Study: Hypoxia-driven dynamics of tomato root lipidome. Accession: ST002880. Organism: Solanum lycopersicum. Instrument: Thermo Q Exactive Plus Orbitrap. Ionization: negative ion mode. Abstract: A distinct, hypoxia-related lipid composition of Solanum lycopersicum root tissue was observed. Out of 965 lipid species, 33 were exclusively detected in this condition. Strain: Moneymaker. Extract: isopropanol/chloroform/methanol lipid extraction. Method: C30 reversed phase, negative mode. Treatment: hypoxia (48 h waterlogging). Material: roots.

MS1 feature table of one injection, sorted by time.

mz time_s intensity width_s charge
116.9271 1603 2.7e6 44 -
100.9321 1604 8.3e5 28 -
226.9780 1614 1.4e6 24 -
197.9624 1621 9.0e5 15 -
222.8777 1621 8.3e5 16 -
248.9601 1622 8.4e6 13 1
551.1985 1622 1.2e6 10 1
180.9721 1622 8.6e5 11 1
941.7448 1627 1.4e6 6 1
915.7296 1630 6.0e5 7 1
197.9624 1635 9.4e5 11 -
222.8777 1635 8.1e5 10 -
220.8769 1635 5.8e5 10 -
941.7448 1640 1.0e6 7 1
116.9271 1645 2.5e6 23 -
226.9780 1645 1.7e6 8 1
132.9222 1645 1.0e6 18 -
100.9321 1645 7.9e5 26 -
955.7605 1648 1.0e6 8 1
132.9224 1650 7.5e5 10 -
943.7604 1655 8.7e5 7 1
955.7604 1660 1.2e6 6 1
969.7762 1668 1.4e6 7 1
943.7604 1669 7.6e5 7 1
957.7761 1673 6.8e5 6 1
969.7762 1678 1.4e6 7 1
100.9321 1681 6.4e5 16 -
116.9271 1684 2.1e6 29 -
971.7919 1689 1.1e6 7 1
212.9103 1691 1.0e6 159 -
100.9321 1694 6.9e5 15 -
116.9271 1700 2.4e6 16 -
116.9271 1717 2.4e6 28 -
132.9222 1717 9.9e5 50 -
112.9841 1730 3.1e7 125 -
112.9841 1738 3.2e7 32 -
116.9271 1738 2.1e6 8 -
248.9601 1739 1.6e7 104 -
154.9725 1739 7.0e5 104 -
116.9271 1744 2.1e6 8 -
271.0160 1744 1.0e6 610 1
132.9222 1744 9.1e5 16 -
100.9321 1744 5.8e5 13 -
197.9624 1749 1.8e6 102 -
249.9636 1749 7.2e5 104 -
195.0243 1751 5.6e5 114 -
100.9321 1752 5.9e5 13 -
290.8656 1760 5.7e5 383 -
132.9222 1767 8.0e5 31 -
112.9841 1770 3.0e7 8 -
116.9271 1772 2.1e6 44 -
212.8490 1785 7.7e5 250 -
116.9271 1798 1.8e6 26 -
369.2183 1812 1.1e7 441 1
112.9841 1820 3.1e7 62 -
199.8043 1822 2.3e6 128 -
415.2239 1833 9.2e5 404 1
201.8013 1833 5.7e5 107 -
197.8072 1835 4.9e6 128 -
339.2328 1835 4.5e6 587 -
195.8102 1835 3.8e6 130 -
116.9271 1835 1.8e6 31 -
383.2592 1851 1.0e6 587 -
132.9221 1851 6.6e5 18 -
275.8241 1853 6.3e5 146 -
340.2362 1866 1.2e6 581 -
273.8272 1874 6.7e5 148 -
116.9271 1890 1.8e6 16 -
226.9780 1913 3.2e6 610 -
116.9271 1919 1.8e6 151 -
132.9222 1970 6.1e5 18 -
132.9221 1989 6.4e5 6 -
132.9222 2023 6.5e5 37 -
112.9841 2031 4.6e7 253 -
116.9271 2062 1.5e6 83 -
112.9842 2109 4.3e7 34 -
112.9842 2138 4.3e7 28 -
116.9271 2138 1.5e6 41 -
437.2056 2150 1.0e6 457 -
113.9875 2187 1.1e6 573 -
116.9271 2211 1.5e6 54 -
112.9842 2263 4.6e7 159 1
551.1986 2266 2.1e6 389 -
231.9313 2300 1.4e6 11 -
552.2020 2300 6.1e5 380 -
235.9257 2302 6.4e5 466 -
180.9722 2304 2.2e6 6 -
236.9299 2304 9.6e5 164 1
316.9479 2304 8.3e5 6 -
233.9303 2304 6.8e5 156 -
234.9291 2304 6.6e5 41 -
230.9312 2304 5.8e5 79 -
128.9583 2305 1.1e6 6 -
222.8777 2309 2.7e6 13 1
216.8791 2309 1.5e6 14 -
218.8774 2309 9.7e5 14 -
190.8876 2309 9.4e5 13 -
100.9245 2309 8.9e5 11 1
188.8869 2309 6.2e5 14 -
100.9321 2310 7.0e6 8 -
220.8770 2310 1.6e6 13 -
219.8781 2310 1.5e6 14 -
114.9327 2310 1.2e6 30 -
224.8798 2310 1.1e6 13 -
221.8783 2310 9.5e5 16 -
187.8880 2310 6.2e5 14 -
162.8924 2310 5.9e5 22 -
116.9271 2312 2.2e7 32 1
116.9196 2312 3.2e6 113 1
117.9349 2312 2.0e6 32 -
133.9223 2312 1.2e6 13 -
117.9177 2312 8.6e5 10 -
336.8556 2312 8.1e5 16 -
147.9200 2312 6.1e5 42 -
144.9222 2313 2.1e7 27 -
159.9745 2313 1.5e6 30 1
160.9173 2313 1.0e6 25 -
146.9221 2313 8.4e5 14 -
100.9321 2315 6.7e6 13 -
142.9278 2317 1.0e6 86 -
100.9245 2318 6.1e5 11 -
113.9249 2320 1.5e6 32 -
146.9221 2323 6.6e5 32 -
117.9177 2326 7.4e5 16 -
100.9321 2328 6.4e6 6 -
144.9222 2334 1.8e7 32 -
116.9271 2340 1.3e7 96 -
113.9249 2340 1.2e6 10 -
117.9177 2342 7.0e5 8 -
100.9321 2344 5.3e6 24 -
113.9249 2348 1.0e6 13 -
117.9177 2350 6.4e5 11 -
117.9177 2361 6.4e5 13 -
100.9321 2368 5.2e6 8 -
113.9249 2374 1.2e6 26 -
117.9177 2374 7.9e5 16 -
133.9223 2376 9.4e5 13 -
144.9223 2380 1.8e7 66 -
100.9322 2385 5.4e6 35 -
113.9249 2385 1.1e6 22 -
133.9223 2385 8.9e5 10 -
117.9177 2398 6.7e5 26 -
113.9249 2417 1.2e6 17 -
100.9322 2419 5.2e6 10 -
133.9224 2421 9.0e5 34 -
117.9178 2424 7.0e5 29 -
100.9322 2429 4.9e6 10 -
100.9322 2440 5.2e6 14 -
116.9196 2440 2.6e6 22 -
